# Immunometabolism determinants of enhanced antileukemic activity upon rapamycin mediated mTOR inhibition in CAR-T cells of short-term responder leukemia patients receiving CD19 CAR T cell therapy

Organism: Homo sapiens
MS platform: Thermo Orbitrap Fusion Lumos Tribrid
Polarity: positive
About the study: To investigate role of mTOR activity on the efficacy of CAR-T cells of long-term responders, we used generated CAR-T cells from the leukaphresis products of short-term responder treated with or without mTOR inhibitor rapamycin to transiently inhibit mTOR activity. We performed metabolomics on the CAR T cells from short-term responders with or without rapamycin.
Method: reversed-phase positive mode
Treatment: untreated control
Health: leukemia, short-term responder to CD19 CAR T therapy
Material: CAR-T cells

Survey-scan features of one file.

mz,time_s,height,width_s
167.0554,911,1.7e6,4
485.1126,911,1.3e6,3
224.0634,911,1.3e6,4
149.6096,911,1.2e6,3
225.0608,911,1.1e6,4
319.2844,911,9.1e5,6
761.5885,911,8.3e5,73
225.0432,911,7.9e5,3
363.3108,911,7.6e5,5
282.0508,911,6.6e5,3
138.0994,911,4.9e5,5
167.0702,911,4.8e5,11
458.3842,912,1.1e6,24
336.3113,912,8.2e5,5
707.1705,913,6.4e5,9
276.1807,913,5.3e5,5
353.3053,913,4.6e5,9
667.1768,913,1.1e6,7
470.3836,913,6.6e5,4
812.6152,913,6.0e5,6
309.1313,913,5.6e5,65
733.2436,913,5.6e5,4
265.2163,913,5.0e5,16
474.2700,913,4.4e5,3
668.1779,914,8.7e5,7
181.0860,914,6.4e5,7
504.3172,914,5.8e5,5
512.4322,914,5.6e5,10
332.2433,914,5.5e5,16
455.2653,914,4.7e5,18
349.3102,914,1.1e6,16
651.1454,914,7.1e5,6
686.4396,914,6.5e5,22
474.3068,914,5.7e5,4
307.2634,914,5.5e5,15
652.1460,914,5.1e5,4
339.1417,914,4.1e5,3
784.5421,915,1.0e6,11
402.3579,915,9.5e5,10
790.5882,915,9.2e5,6
736.5431,915,8.2e5,13
315.1803,915,7.2e5,36
225.1488,915,6.4e5,21
413.2156,915,5.7e5,10
393.3730,915,5.6e5,6
372.2381,915,5.1e5,7
343.2113,915,5.1e5,13
323.2945,915,4.5e5,5
359.1682,915,4.0e5,4
746.5625,916,1.9e6,6
367.3207,916,1.3e6,6
194.1540,916,5.8e5,10
522.3275,916,5.5e5,13
437.2550,916,5.5e5,5
416.3372,916,5.0e5,3
529.2618,916,4.9e5,6
478.2649,916,4.7e5,12
333.2778,916,3.5e5,6
384.3473,916,1.8e6,8
531.2751,916,1.1e6,6
122.1012,916,9.5e5,5
335.2945,916,8.3e5,5
178.2875,916,8.2e5,3
382.3681,916,7.4e5,3
412.3787,916,6.4e5,6
564.4294,916,6.3e5,8
337.2031,916,6.2e5,12
467.3730,916,5.7e5,7
402.3214,916,5.3e5,4
674.4624,917,1.9e6,3
551.3276,917,1.0e6,24
552.3363,917,7.7e5,19
785.5459,917,7.4e5,14
548.3032,917,6.1e5,4
504.2810,917,6.0e5,8
430.2438,917,5.5e5,3
279.0931,917,4.2e5,5
271.1904,917,4.0e5,6
267.1214,917,5.3e5,6
484.3998,918,6.0e5,12
468.2807,918,5.8e5,4
386.2536,918,5.0e5,12
267.1955,918,4.2e5,3
506.3321,919,6.3e5,5
414.3577,919,5.2e5,7
456.4049,919,9.4e5,11
375.3256,919,6.4e5,5
171.1492,919,5.7e5,28
659.2873,920,1.4e6,4
581.2427,920,1.2e6,3
355.2114,920,8.6e5,39
419.3524,920,7.0e5,11
158.1539,920,4.8e5,21
177.0910,920,4.6e5,3
539.2833,920,4.6e5,5
195.1016,920,1.2e6,129
393.3364,920,9.0e5,8
242.2480,920,7.3e5,7
437.3627,920,6.6e5,13
161.0961,920,6.6e5,124
302.1601,920,6.1e5,14
498.4156,920,5.9e5,10
481.2406,920,5.3e5,3
411.3471,921,1.2e6,8
339.2165,921,6.4e5,23
321.2789,921,5.9e5,6
508.3116,921,5.5e5,19
556.4585,921,4.9e5,8
295.1157,921,4.4e5,5
155.1066,921,1.7e6,156
470.3841,921,7.5e5,17
776.2326,921,7.1e5,19
456.3687,921,6.4e5,13
423.2758,921,6.3e5,10
407.2437,921,6.1e5,9
395.3157,921,4.9e5,7
239.1490,922,1.0e6,7
283.1752,922,7.4e5,6
409.3682,922,6.3e5,6
435.3470,922,5.9e5,50
416.2289,922,5.6e5,3
365.3412,922,5.2e5,8
191.1068,922,5.0e5,7
165.1274,922,4.9e5,7
195.1227,923,2.1e6,60
443.3346,923,1.3e6,6
422.3842,923,1.1e6,6
497.2730,923,7.5e5,68
433.3296,923,6.3e5,6
469.2413,923,5.8e5,13
279.1953,923,5.3e5,9
510.4361,923,7.6e5,5
487.3604,923,7.2e5,4
358.2589,923,6.6e5,4
461.3616,923,6.2e5,7
439.2709,923,5.9e5,10
378.3579,923,5.5e5,4
423.1994,923,5.4e5,8
153.0546,923,4.6e5,4
350.3265,924,2.0e6,7
377.3260,924,1.4e6,6
111.5218,924,1.2e6,19
466.4103,924,1.0e6,4
399.2377,924,8.7e5,21
355.2834,924,7.8e5,10
402.3215,924,6.6e5,7
380.3239,924,6.5e5,9
197.1536,924,5.8e5,9
422.3476,924,5.4e5,3
185.1174,924,5.3e5,4
631.1747,924,1.1e6,8
372.1016,924,7.0e5,5
147.1168,924,6.3e5,82
203.2198,924,4.3e5,4
387.3106,925,2.0e6,5
427.3034,925,1.5e6,5
632.1726,925,8.1e5,9
221.1538,925,7.9e5,31
311.2220,925,7.1e5,12
322.0777,925,5.1e5,4
377.2362,926,6.2e5,6
446.2385,926,5.5e5,3
488.2862,926,4.7e5,8
500.4311,926,1.4e6,12
123.1167,926,1.4e6,113
595.1368,926,1.4e6,6
111.5213,926,1.1e6,4
812.6146,926,7.0e5,6
393.2297,926,6.7e5,12
357.0667,926,6.4e5,3
658.2060,926,6.2e5,4
383.1678,926,6.2e5,7
180.1019,926,5.7e5,3
356.0702,927,1.0e6,7
248.0590,927,7.6e5,12
421.2615,927,6.9e5,17
115.9641,927,6.8e5,20
1073.3072,928,1.1e6,38
113.0167,928,8.8e5,23
265.2163,928,6.3e5,8
284.9110,928,6.3e5,11
1147.3245,928,5.9e5,3
544.4208,928,4.9e5,6
477.3566,928,4.3e5,5
153.0910,928,2.0e6,164
186.9811,928,2.0e6,49
171.1015,928,1.1e6,128
109.1011,928,1.1e6,86
213.1123,928,9.8e5,119
169.1223,928,6.9e5,45
143.9590,928,6.8e5,39
464.2492,928,5.9e5,9
815.2133,928,5.4e5,9
262.1800,928,4.3e5,8
267.1591,929,2.0e6,126
315.2531,929,1.1e6,3
386.2537,929,9.3e5,54
332.2433,929,8.9e5,22
376.1965,929,7.7e5,71
405.2658,929,7.6e5,13
207.0176,929,7.2e5,15
181.0860,929,6.8e5,19
319.1944,929,6.4e5,34
439.2715,929,5.6e5,7
426.2341,929,4.2e5,6
744.5541,930,1.6e6,41
407.3520,930,9.3e5,20
262.1649,930,8.7e5,38
472.3996,930,8.6e5,13
1148.3231,930,6.6e5,6
454.3895,930,6.3e5,8
302.1601,930,6.2e5,4
363.2198,930,6.0e5,16
513.2673,930,5.0e5,12
398.3630,930,2.1e6,7
363.3259,930,2.1e6,8
630.1740,930,2.0e6,10
404.2281,930,1.1e6,65
337.2031,930,7.3e5,15
376.2694,930,5.7e5,14
478.2651,930,5.1e5,9
153.1274,930,4.9e5,8
728.4050,931,1.7e6,5
878.2819,931,1.1e6,15
518.3329,931,8.9e5,58
416.2282,931,6.4e5,8
379.2124,931,5.6e5,12
309.1315,931,5.4e5,11
402.2851,931,5.4e5,9
359.2065,931,5.3e5,8
314.1596,931,4.9e5,7
481.2410,933,6.4e5,11
354.3367,933,5.9e5,6
250.1439,933,5.8e5,8
453.2098,933,5.6e5,4
482.4214,933,5.5e5,7
777.2337,933,5.3e5,7
248.1702,933,4.8e5,6
330.1609,933,4.8e5,5
425.3630,933,4.2e5,4
115.0753,933,1.9e6,137
111.5218,933,1.3e6,18
241.1436,933,1.1e6,40
135.0804,933,1.0e6,31
879.2822,933,9.7e5,13
628.1948,933,8.0e5,26
474.2698,933,7.2e5,8
149.1325,933,6.8e5,71
528.4262,933,6.3e5,9
156.9905,933,5.9e5,5
194.1175,933,5.0e5,7
136.0215,933,4.5e5,3
1001.2869,934,2.0e6,21
504.3171,934,7.8e5,17
175.1118,934,7.6e5,119
286.2014,934,7.1e5,19
171.1492,934,5.9e5,13
477.3940,934,5.6e5,16
512.3067,934,4.6e5,8
393.2295,934,4.4e5,3
138.9953,934,8.1e5,47
512.4315,934,8.0e5,23
100.0137,934,5.8e5,17
732.5530,934,5.6e5,5
483.2963,934,5.5e5,13
397.3314,934,5.5e5,8
223.1330,935,1.1e6,138
219.1381,935,8.5e5,89
448.2542,935,1.2e6,97
1002.2852,935,1.1e6,30
1074.3043,935,1.0e6,36
422.2387,935,9.3e5,86
214.2529,935,7.9e5,62
315.1802,935,6.6e5,18
532.3119,935,5.0e5,6
192.1019,935,4.5e5,3
716.5525,936,1.7e6,5
409.2014,936,1.6e6,4
760.5822,936,1.5e6,8
351.3259,936,6.3e5,6
191.1067,936,5.8e5,13
137.1325,936,5.3e5,9
552.3378,936,5.1e5,8
1221.3427,936,4.6e5,4
515.2830,936,4.5e5,3
467.3012,937,5.7e5,2
237.1487,937,1.7e6,146
140.9957,937,1.1e6,39
159.1168,937,1.1e6,120
147.1168,937,8.2e5,4
151.0754,937,7.5e5,111
166.0862,937,6.2e5,2
449.3624,937,5.3e5,3
158.1539,937,5.2e5,11
672.5264,938,2.1e6,6
350.2174,938,2.1e6,75
139.1117,938,1.8e6,136
141.0910,938,1.7e6,149
556.4581,938,8.1e5,8
430.2800,938,7.4e5,60
205.1223,938,6.8e5,71
359.1680,938,6.7e5,8
371.2053,938,6.6e5,13
283.1905,938,6.4e5,44
161.1325,938,6.2e5,40
297.2061,938,6.0e5,4
379.2108,938,5.7e5,5
530.4417,938,5.3e5,7
165.0910,938,1.7e6,159
125.0596,938,1.3e6,114
352.1966,938,1.1e6,99
316.1756,938,1.1e6,69
149.0961,938,1.0e6,118
225.1123,938,1.0e6,104
336.2382,938,8.7e5,57
295.1155,938,7.7e5,22
301.1647,938,7.2e5,30
400.2694,938,6.7e5,12
455.2646,938,6.6e5,20
536.3430,938,6.2e5,18
508.2752,938,6.1e5,6
334.1861,939,2.2e6,105
211.1329,939,1.5e6,137
341.1955,939,1.5e6,135
390.2123,939,1.2e6,86
466.2646,939,1.1e6,41
332.1704,939,9.8e5,105
506.2960,939,9.6e5,67
357.1523,939,9.3e5,14
329.1954,939,8.7e5,96
423.1991,939,7.8e5,15
430.2437,939,7.7e5,3
477.2305,939,7.3e5,6
497.2359,939,7.1e5,11
289.1649,939,6.6e5,25
531.2777,939,6.4e5,10
153.0546,939,6.2e5,12
271.1906,939,5.8e5,7
535.3984,939,5.0e5,4
234.1322,940,2.0e6,5
441.2098,940,1.4e6,8
330.1912,940,1.2e6,63
346.1860,940,9.0e5,60
485.2730,940,8.9e5,19
101.0597,940,8.0e5,69
405.2670,940,7.9e5,7
515.2462,940,7.9e5,4
453.2097,940,7.5e5,7
511.2517,940,7.5e5,5
446.3111,940,7.0e5,4
420.2231,940,6.6e5,12
555.2777,940,5.7e5,5
517.3871,940,5.6e5,4
359.2444,940,2.1e6,4
459.2202,940,1.7e6,6
408.2230,940,1.4e6,77
396.2229,940,1.1e6,75
398.2386,940,1.0e6,12
444.2957,940,8.5e5,49
421.2616,940,8.2e5,13
557.2936,940,7.8e5,3
413.2154,940,7.7e5,16
480.2804,940,7.7e5,74
524.4519,940,7.4e5,5
529.2622,940,7.2e5,11
515.2831,940,7.0e5,6
379.1730,940,6.9e5,6
499.2887,940,6.5e5,8
369.1523,940,6.5e5,3
190.0010,940,6.3e5,3
757.5582,940,6.1e5,6
191.1431,940,4.9e5,6
410.2387,941,1.4e6,47
410.2751,941,1.3e6,58
313.2740,941,1.3e6,5
427.1942,941,9.6e5,11
188.0005,941,9.6e5,4
541.2988,941,8.7e5,7
745.5576,941,8.4e5,51
383.1679,941,8.1e5,14
463.3772,941,7.0e5,6
371.1680,941,6.6e5,8
267.1211,941,6.6e5,26
485.2360,941,6.5e5,4
522.2910,941,6.1e5,12
492.3168,941,5.9e5,15
525.3042,941,5.8e5,4
368.2279,941,5.5e5,3
118.0651,941,2.2e6,166
457.3500,941,1.5e6,6
105.9536,941,1.4e6,18
378.2487,941,1.4e6,54
464.2854,941,1.4e6,34
454.2648,941,1.3e6,86
278.1598,941,1.2e6,85
685.4355,941,1.1e6,5
434.2387,941,1.1e6,8
513.2673,941,1.1e6,9
344.2431,941,1.0e6,52
364.1967,941,1.0e6,20
